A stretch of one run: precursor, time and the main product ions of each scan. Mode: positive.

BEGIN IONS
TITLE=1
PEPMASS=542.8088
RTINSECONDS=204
89.0584 83
113.0572 19
133.0829 61
217.1073 30
243.1184 23
253.1203 20
261.1313 26
382.2372 19
437.2304 53
490.2659 31
523.3128 20
523.8173 22
532.3177 25
534.2975 100
534.7601 25
534.7984 79
535.2910 22
536.8148 22
END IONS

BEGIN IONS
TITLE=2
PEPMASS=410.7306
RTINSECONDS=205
87.0408 34
89.0593 100
103.0368 41
103.0734 29
119.0716 36
133.0829 80
144.0824 24
146.0373 29
166.0881 30
173.0859 26
177.1140 58
181.0627 36
188.1038 33
210.1037 23
217.1045 27
276.1513 34
384.2081 26
402.2220 35
END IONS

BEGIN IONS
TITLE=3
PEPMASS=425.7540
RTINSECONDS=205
87.0419 13
89.0585 100
133.0858 67
144.0772 22
166.0900 62
177.1108 26
188.1050 39
189.0391 8
199.1288 7
210.1163 36
221.1385 14
232.1303 24
254.1443 15
276.1542 15
283.1795 8
417.2379 64
417.7423 27
418.2343 7
END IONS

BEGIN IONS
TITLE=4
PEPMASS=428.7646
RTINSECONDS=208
80.0551 12
87.0447 10
89.0589 100
102.0667 15
103.0360 6
107.0705 5
111.0723 4
124.0807 10
131.0732 7
133.0847 94
146.0945 11
155.0983 28
177.1116 49
178.1141 4
199.1260 14
221.1375 15
243.1495 8
265.1678 5
END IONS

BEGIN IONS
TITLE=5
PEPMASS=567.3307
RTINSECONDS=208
87.0408 15
89.0585 100
133.0847 87
151.1023 12
155.0612 15
177.1134 47
195.1220 19
199.0973 12
221.1397 35
227.1164 12
243.1191 30
371.2317 17
375.2063 14
415.2525 13
419.2217 14
556.3120 14
556.8140 19
557.3265 18
END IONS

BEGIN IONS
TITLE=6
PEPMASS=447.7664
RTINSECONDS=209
89.0582 84
131.0674 21
133.0849 100
144.0779 41
166.0911 33
175.0960 18
177.1115 45
188.1029 37
210.1150 21
221.1387 38
232.1304 26
254.1412 28
276.1595 21
309.1922 14
428.2645 41
436.7777 20
439.2525 82
439.7597 21
END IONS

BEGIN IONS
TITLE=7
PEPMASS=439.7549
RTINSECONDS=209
89.0583 100
90.0629 10
102.0669 6
103.0369 12
133.0856 90
134.0905 13
144.0769 37
155.1003 7
157.0917 6
166.0894 33
177.1116 36
178.1203 7
188.1038 50
210.1137 35
221.1350 20
232.1293 12
283.1827 7
349.1765 7
END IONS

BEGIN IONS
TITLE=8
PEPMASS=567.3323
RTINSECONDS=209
87.0427 34
89.0371 12
89.0611 80
133.0857 100
156.0717 14
177.1101 42
243.1242 37
263.1479 15
305.1541 17
327.2000 19
331.1708 25
349.1760 14
439.6955 15
448.7395 14
503.3023 13
564.2936 15
564.8104 21
565.3310 14
END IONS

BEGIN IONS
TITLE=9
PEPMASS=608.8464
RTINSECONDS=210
89.0593 41
90.0660 10
133.0868 82
239.1457 11
261.1214 11
349.1830 25
375.1996 13
393.2128 26
437.2431 14
504.2793 11
567.3362 12
578.3247 13
589.8459 16
591.3743 11
597.8442 15
600.3328 100
600.8389 52
601.3366 17
END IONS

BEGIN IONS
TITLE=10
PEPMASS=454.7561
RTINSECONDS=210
80.0548 28
87.0464 22
89.0593 86
103.0375 61
133.0849 57
151.0676 19
166.0902 34
177.1117 44
210.1203 19
217.1072 19
221.1416 26
232.1242 16
283.1474 17
428.2283 50
443.7701 17
446.2439 54
446.7421 26
453.1709 100
END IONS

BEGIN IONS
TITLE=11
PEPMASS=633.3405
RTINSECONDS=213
89.0590 13
133.0864 17
177.1122 7
261.1277 4
287.1451 5
303.1114 4
321.1212 4
393.2084 3
437.2351 11
481.2753 4
622.3469 30
622.8552 18
623.3597 10
623.8625 6
630.3307 39
630.8401 26
631.3333 9
633.3422 100
END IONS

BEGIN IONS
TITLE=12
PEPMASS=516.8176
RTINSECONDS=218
80.0542 7
87.0446 10
89.0586 75
102.0671 17
103.0394 5
124.0810 8
133.0850 100
134.0905 7
146.0947 11
155.0987 32
175.0939 5
177.1125 85
178.1168 6
199.1265 27
221.1384 25
232.1277 5
243.1528 14
265.1673 12
END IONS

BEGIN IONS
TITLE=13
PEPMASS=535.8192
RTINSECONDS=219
89.0585 100
133.0856 75
144.0784 17
166.0880 20
177.1115 51
188.1025 29
193.0490 25
210.1174 32
221.1391 17
232.1252 28
254.1407 21
276.1527 19
524.8276 30
525.3321 23
527.3039 77
527.8059 36
528.3108 22
535.8199 83
END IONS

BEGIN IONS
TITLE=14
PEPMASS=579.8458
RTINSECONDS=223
89.0589 73
133.0847 100
144.0768 12
177.1126 63
188.1044 10
193.0510 15
210.1172 20
221.1380 21
232.1310 17
243.1506 10
254.1405 15
568.8565 23
569.3524 18
571.3353 77
571.8361 31
577.3680 16
577.8765 19
579.8444 87
END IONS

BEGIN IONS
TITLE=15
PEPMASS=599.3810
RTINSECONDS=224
87.0427 15
89.0597 100
133.0872 96
166.0904 25
175.0994 15
177.1119 42
210.1152 15
221.1433 22
232.1312 19
254.1491 16
276.1580 36
283.1744 12
590.8680 35
591.3724 36
591.8625 13
593.3475 77
593.8513 35
599.3828 28
END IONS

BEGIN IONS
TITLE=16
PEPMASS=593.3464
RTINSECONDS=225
89.0603 87
133.0849 100
144.0768 17
155.1038 11
177.1113 45
188.1040 34
199.1257 17
210.1176 21
221.1384 19
232.1300 19
243.1506 13
276.1562 15
283.1760 11
582.3572 10
589.8208 9
590.8743 12
591.3619 12
593.3466 15
END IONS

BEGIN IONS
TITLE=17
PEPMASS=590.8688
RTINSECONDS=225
87.0424 13
89.0592 88
90.0616 14
103.0349 8
117.0877 12
124.0809 9
133.0850 100
155.0996 14
166.0920 13
177.1118 74
199.1264 45
210.1155 15
221.1357 49
232.1305 25
243.1534 18
265.1648 21
276.1588 8
589.3129 43
END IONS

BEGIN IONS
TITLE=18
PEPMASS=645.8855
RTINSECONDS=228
89.0589 45
133.0848 53
144.0783 10
166.0899 7
177.1116 22
221.1372 12
232.1266 20
501.2331 7
626.2980 8
634.8929 17
635.3993 9
637.3746 31
637.8765 21
638.3730 8
643.4016 18
643.9115 20
644.0094 17
645.8860 100
END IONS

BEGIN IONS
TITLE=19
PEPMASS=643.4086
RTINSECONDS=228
87.0455 13
89.0581 52
133.0851 68
166.0889 16
175.0972 11
177.1126 47
188.1035 13
210.1142 11
221.1364 21
232.1275 17
298.1719 13
626.3165 14
634.8909 43
635.3948 51
637.3706 44
637.8715 32
638.3804 14
643.4099 100
END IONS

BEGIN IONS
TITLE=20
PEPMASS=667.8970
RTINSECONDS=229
87.0425 7
89.0595 31
133.0842 45
177.1100 20
178.1145 5
221.1374 8
232.1279 6
320.1807 6
634.8948 5
656.9081 26
657.4088 15
659.3868 34
659.8907 16
660.3825 7
660.8797 6
665.4190 32
665.9267 16
667.8955 100
END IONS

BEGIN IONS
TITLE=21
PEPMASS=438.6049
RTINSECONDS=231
80.0522 9
87.0449 38
89.0272 9
89.0585 100
102.0672 37
107.0718 17
124.0803 20
131.0740 11
133.0852 99
146.0941 23
155.0960 16
166.0905 29
177.1121 53
188.1041 25
199.1237 26
206.7773 12
210.1160 19
221.1402 32
END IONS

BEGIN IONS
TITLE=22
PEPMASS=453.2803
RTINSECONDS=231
87.0426 9
89.0589 100
102.0664 21
117.0878 7
124.0807 21
133.0868 72
144.0753 20
146.0934 17
149.0863 7
155.0988 26
166.0899 15
177.1115 45
178.1149 11
188.1038 23
199.1235 21
210.1143 6
232.1311 9
283.1780 8
END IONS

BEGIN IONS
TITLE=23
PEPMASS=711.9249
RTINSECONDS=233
87.0426 8
89.0594 36
122.0728 8
133.0831 28
166.0909 9
175.0957 14
177.1124 26
210.1186 8
221.1364 15
265.1640 15
700.9332 15
701.4269 11
703.4058 7
703.9100 28
704.4085 14
709.4550 25
709.9462 25
711.9216 100
END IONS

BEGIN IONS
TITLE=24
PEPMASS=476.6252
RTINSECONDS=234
80.0540 25
87.0426 15
89.0591 97
102.0674 30
111.0723 7
124.0799 44
133.0852 100
134.0913 9
144.0764 13
146.0937 34
155.1002 37
164.1037 6
177.1116 82
178.1164 7
188.1031 7
199.1261 25
219.1207 6
221.1370 17
END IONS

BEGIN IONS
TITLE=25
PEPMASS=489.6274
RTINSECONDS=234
80.0547 12
87.0446 9
89.0594 100
124.0799 13
133.0843 79
144.0773 28
155.0993 13
166.0899 34
177.1121 55
188.1011 16
199.1200 11
210.1177 37
221.1370 25
232.1301 27
243.1487 31
254.1390 10
276.1574 16
298.1690 12
END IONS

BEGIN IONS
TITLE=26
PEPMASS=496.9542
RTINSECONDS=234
89.0581 100
133.0855 78
144.0778 48
166.0900 43
175.0870 12
177.1130 66
178.1142 14
188.1046 55
191.7676 13
210.1193 30
221.1372 39
232.1278 32
233.0711 13
243.1508 16
254.1412 21
276.1531 18
279.8259 13
491.2837 14
END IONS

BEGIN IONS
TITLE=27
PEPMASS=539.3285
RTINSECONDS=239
87.0426 27
89.0594 76
102.0696 26
124.0815 39
133.0852 100
134.0914 25
144.0750 59
146.0920 14
155.0994 19
166.0904 69
177.1112 76
188.1034 33
199.1269 43
221.1400 23
232.1302 28
243.1571 16
254.1400 29
265.1643 25
END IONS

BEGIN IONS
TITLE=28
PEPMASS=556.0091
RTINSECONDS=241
87.0449 15
89.0589 81
102.0677 12
124.0809 22
133.0849 100
144.0764 11
155.0976 23
166.0896 25
177.1120 75
178.1137 13
188.1013 11
199.1253 15
210.1149 16
221.1399 45
232.1285 10
243.1504 12
254.1457 17
309.1875 11
END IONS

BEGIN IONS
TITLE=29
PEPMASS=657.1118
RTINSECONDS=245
87.0422 12
100.1114 83
115.0925 10
177.1216 13
178.1151 11
180.0996 11
193.1330 10
243.1493 10
277.1031 10
301.1533 28
305.1646 10
364.0416 14
413.2594 10
476.0771 11
531.1107 29
532.0983 57
655.3564 10
657.1201 100
END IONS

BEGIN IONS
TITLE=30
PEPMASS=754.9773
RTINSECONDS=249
217.9185 10
281.1615 4
372.8203 100
373.8230 14
628.9806 11
629.9633 25
630.9785 9
673.0673 5
735.4020 5
750.6118 4
750.9561 5
754.9777 71
END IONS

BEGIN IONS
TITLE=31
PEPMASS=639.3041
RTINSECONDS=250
89.0587 22
124.0809 9
133.0842 19
177.1110 30
213.1063 9
221.1367 19
242.1406 8
289.1498 8
301.1546 100
302.1569 11
328.1389 10
329.1465 14
401.1726 19
413.1689 14
429.1634 57
430.1653 15
431.1824 15
639.3040 98
END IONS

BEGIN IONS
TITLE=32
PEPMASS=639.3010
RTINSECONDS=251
89.0585 17
133.0848 12
213.1028 9
273.1588 7
275.1392 7
286.1248 10
301.1540 99
302.1602 20
328.1439 17
329.1501 15
385.1887 9
401.1679 7
413.1662 8
429.1651 58
430.1743 8
431.1788 22
516.2366 9
639.3022 100
END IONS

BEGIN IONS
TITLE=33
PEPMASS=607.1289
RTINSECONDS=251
80.0547 4
100.1118 45
122.0619 4
133.0849 6
180.0995 17
182.0835 7
297.1284 5
301.1468 4
302.1817 5
303.1736 13
317.1500 6
362.1868 4
394.2841 4
495.0257 5
568.2327 8
591.1429 4
604.3503 4
607.1288 100
END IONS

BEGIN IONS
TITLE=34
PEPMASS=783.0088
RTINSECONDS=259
100.1115 27
101.1150 1
177.1134 2
221.1430 1
372.8219 2
398.8357 2
657.0090 3
657.9969 21
658.9992 6
659.9989 2
783.0099 100
END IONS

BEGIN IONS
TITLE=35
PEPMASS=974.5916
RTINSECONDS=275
89.0576 78
117.0896 15
133.0849 100
144.0764 15
175.0963 20
177.1129 38
188.1047 24
219.1237 13
221.1400 34
243.1514 15
265.1665 19
309.1928 21
485.2939 15
970.8317 16
971.8343 14
972.0994 37
972.3344 15
973.0878 20
END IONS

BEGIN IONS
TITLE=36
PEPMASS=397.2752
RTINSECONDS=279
119.0754 5
121.1010 9
133.0837 6
133.9704 5
161.1030 6
168.9660 6
171.0101 11
233.1899 6
236.1839 6
251.1888 5
276.1244 6
301.0042 5
306.1430 8
366.9981 5
389.9997 5
392.1276 5
395.2215 9
397.2717 100
END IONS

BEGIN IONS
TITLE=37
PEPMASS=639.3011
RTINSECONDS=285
87.0461 26
89.0584 100
117.0896 24
124.0799 34
133.0856 77
134.0906 21
155.0973 20
168.1061 25
177.1123 67
199.1259 21
212.1380 20
221.1382 33
301.1534 53
302.1597 31
329.1508 18
429.1632 43
516.2375 46
639.3072 41
END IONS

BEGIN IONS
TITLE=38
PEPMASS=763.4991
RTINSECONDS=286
87.0427 14
89.0586 9
105.1068 12
131.0789 13
177.1109 17
193.0459 14
221.1474 12
237.1970 10
243.1539 13
300.9236 12
371.2514 17
379.2203 9
401.1379 9
633.4304 24
713.3934 16
722.0142 10
761.4391 19
763.4949 100
END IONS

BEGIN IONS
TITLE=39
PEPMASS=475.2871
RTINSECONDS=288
110.0764 7
120.0881 6
133.0728 7
150.0261 6
151.0750 8
151.1140 8
155.0116 8
178.1336 6
197.0250 6
203.0690 7
245.0683 6
331.2194 7
337.2625 8
355.2998 6
429.2816 8
455.3803 7
473.2191 7
475.2902 100
END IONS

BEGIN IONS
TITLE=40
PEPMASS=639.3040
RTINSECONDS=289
80.0545 8
87.0447 8
89.0592 29
124.0782 8
133.0853 33
146.0934 11
155.1001 13
177.1119 13
221.1375 10
243.1508 7
257.1271 7
301.1538 43
302.1635 8
429.1666 20
431.1823 20
516.2310 16
637.2858 8
639.3005 100
END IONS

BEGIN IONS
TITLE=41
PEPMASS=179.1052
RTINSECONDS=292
91.0535 40
100.9688 44
119.0497 100
120.0546 56
174.9557 31
END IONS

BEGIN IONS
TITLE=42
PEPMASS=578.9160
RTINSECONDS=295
89.0583 7
124.0814 7
133.0850 13
147.0427 20
177.1070 7
189.0932 15
217.9206 6
237.0569 6
245.9146 7
265.0477 41
372.8200 100
373.8272 10
391.9510 28
518.8575 7
560.9023 42
561.9123 6
577.3478 7
578.9169 11
END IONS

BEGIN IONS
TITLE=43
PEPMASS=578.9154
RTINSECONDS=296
89.0594 4
147.0434 22
189.0881 11
209.0609 7
217.9213 10
237.0551 20
238.0558 5
245.9174 5
265.0503 55
266.0531 13
372.8222 100
373.8192 7
390.9411 9
391.9523 39
392.9505 5
560.9013 48
561.9093 9
578.9173 26
END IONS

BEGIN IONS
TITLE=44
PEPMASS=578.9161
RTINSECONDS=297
89.0588 5
133.0845 6
147.0444 21
177.1100 10
189.0892 11
217.9248 10
237.0559 16
265.0511 51
266.0556 10
372.8224 100
373.8240 17
390.9522 5
391.9492 26
392.9591 9
518.8615 5
560.9062 48
561.9040 10
578.9175 18
END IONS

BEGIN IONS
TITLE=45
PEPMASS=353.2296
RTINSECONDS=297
117.0695 5
124.0739 4
159.0812 4
163.0346 4
182.1176 7
205.0473 5
210.0892 4
214.1640 5
235.1753 4
264.2332 4
264.9922 5
289.3006 5
293.2225 5
303.1537 4
335.2260 7
337.2231 4
351.2424 4
353.2330 100
END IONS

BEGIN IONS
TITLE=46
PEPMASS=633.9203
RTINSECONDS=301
187.0749 12
216.1024 10
217.9212 19
244.0956 10
245.9194 7
372.8232 100
373.8279 13
633.9201 10
END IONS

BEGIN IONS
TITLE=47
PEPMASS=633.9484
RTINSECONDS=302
187.0741 16
216.1014 5
217.9230 25
244.0981 11
372.8214 100
373.8218 8
END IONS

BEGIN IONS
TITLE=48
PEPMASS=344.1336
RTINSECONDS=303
96.0138 35
110.9820 27
163.1534 47
171.0862 22
219.0965 19
237.1084 21
250.9999 22
259.0559 24
271.1059 34
295.0558 21
325.2525 57
327.1973 70
329.1320 37
342.0919 27
344.1331 100
END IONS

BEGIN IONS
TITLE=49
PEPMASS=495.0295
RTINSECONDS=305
131.0491 7
173.0958 12
205.0718 7
221.0570 16
222.0636 9
234.0671 18
235.0760 6
246.9255 32
247.0749 6
249.0530 8
262.0670 12
304.9308 100
305.9330 17
308.0680 6
477.0215 83
478.0234 29
493.2489 6
495.0299 19
END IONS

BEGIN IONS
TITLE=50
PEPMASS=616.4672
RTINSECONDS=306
117.0905 33
175.1304 37
204.9723 35
227.9267 31
245.9384 100
246.9216 43
247.9306 38
254.9321 30
274.9327 34
331.9520 55
351.9601 35
393.9672 73
415.9745 39
477.9975 39
539.9950 47
558.0067 32
599.4346 31
616.4719 55
END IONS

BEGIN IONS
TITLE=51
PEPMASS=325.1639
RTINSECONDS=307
81.0697 24
83.0139 4
124.1207 4
129.0962 4
135.0924 5
137.9624 4
164.0742 5
165.1291 4
181.1563 5
225.0489 4
243.1655 5
262.0709 4
265.1437 20
266.1552 5
281.2513 5
318.1935 5
323.1868 23
325.1606 100
END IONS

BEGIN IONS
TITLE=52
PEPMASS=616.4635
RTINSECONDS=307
212.9110 74
227.9238 44
229.9232 63
243.9391 44
245.9362 100
247.9342 70
248.9155 41
254.9266 39
287.9441 74
289.9465 40
331.9570 58
351.9565 66
413.9715 51
455.9883 47
475.9933 41
540.0085 88
558.0129 47
616.4654 67
END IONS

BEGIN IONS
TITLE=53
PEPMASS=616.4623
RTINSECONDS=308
175.1317 46
212.9107 49
243.9403 66
245.9387 98
247.9315 70
248.9131 73
267.9406 53
269.9375 72
274.9337 45
288.9282 47
289.9409 66
331.9538 62
393.9708 77
475.9906 79
477.9843 48
540.0048 100
558.0170 57
616.4675 81
END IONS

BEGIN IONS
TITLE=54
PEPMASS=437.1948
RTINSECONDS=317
88.0474 4
205.8521 4
282.7004 4
357.1469 7
367.0601 4
369.0755 4
380.1453 4
389.1117 4
391.1476 10
396.4016 4
409.1540 8
411.9991 4
412.1270 5
423.1738 9
430.0814 5
430.1304 8
435.2336 6
437.1955 100
END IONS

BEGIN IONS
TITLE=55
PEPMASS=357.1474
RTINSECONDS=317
107.0861 5
111.0105 6
163.0050 6
217.0799 5
262.2088 4
269.2375 3
288.1449 5
315.1630 5
321.1994 5
332.2037 5
333.1870 8
334.0800 4
337.2223 5
338.2317 6
355.0404 4
355.2368 12
357.1483 100
END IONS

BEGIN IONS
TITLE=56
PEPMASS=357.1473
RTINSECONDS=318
77.0028 4
85.1011 5
93.0684 6
156.9523 6
161.0127 4
177.1663 5
298.1204 5
324.2922 5
332.2003 8
333.1931 3
337.2062 4
355.1281 4
355.2366 8
355.2680 5
357.1459 100
END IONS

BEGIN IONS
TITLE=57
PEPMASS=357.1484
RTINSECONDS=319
91.0509 9
92.0578 9
149.0634 7
187.1478 7
221.1333 7
231.0660 8
231.1249 7
237.7753 11
258.9890 6
275.0732 6
310.1039 9
314.1891 9
331.1845 14
333.2059 16
339.6511 8
340.2466 6
355.2643 11
357.1476 100
END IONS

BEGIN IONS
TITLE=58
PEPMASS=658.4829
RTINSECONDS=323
99.0822 10
117.0895 82
118.0955 12
175.1324 100
176.1384 16
177.1065 11
233.1763 23
291.2076 15
295.2093 9
309.2331 10
336.9363 9
351.2673 10
357.1438 16
425.3103 16
483.3509 12
520.7869 9
655.3373 19
658.4763 13
END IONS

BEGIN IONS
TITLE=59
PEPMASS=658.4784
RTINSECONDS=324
101.0952 11
117.0551 11
117.0917 100
133.0891 13
175.1335 67
177.1097 11
188.1054 13
208.1459 15
233.1785 47
291.2220 39
349.2659 11
359.1490 14
367.1803 13
401.9812 11
405.1944 11
407.3006 14
596.6439 12
655.3226 13
END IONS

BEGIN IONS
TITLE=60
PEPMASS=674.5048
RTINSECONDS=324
99.0803 15
117.0900 22
131.0690 38
175.1345 36
300.1931 17
301.8485 15
337.1708 14
339.7050 14
357.1509 55
358.1568 26
359.1354 20
360.1483 30
407.2908 15
582.8656 16
657.4522 15
657.4800 25
658.4954 15
674.5084 100
END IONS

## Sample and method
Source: Homo sapiens
Instrument: maXis
Study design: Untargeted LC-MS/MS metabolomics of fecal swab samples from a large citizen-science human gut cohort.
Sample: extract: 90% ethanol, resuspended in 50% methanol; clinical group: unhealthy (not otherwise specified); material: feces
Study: AmericanGut3K dataset
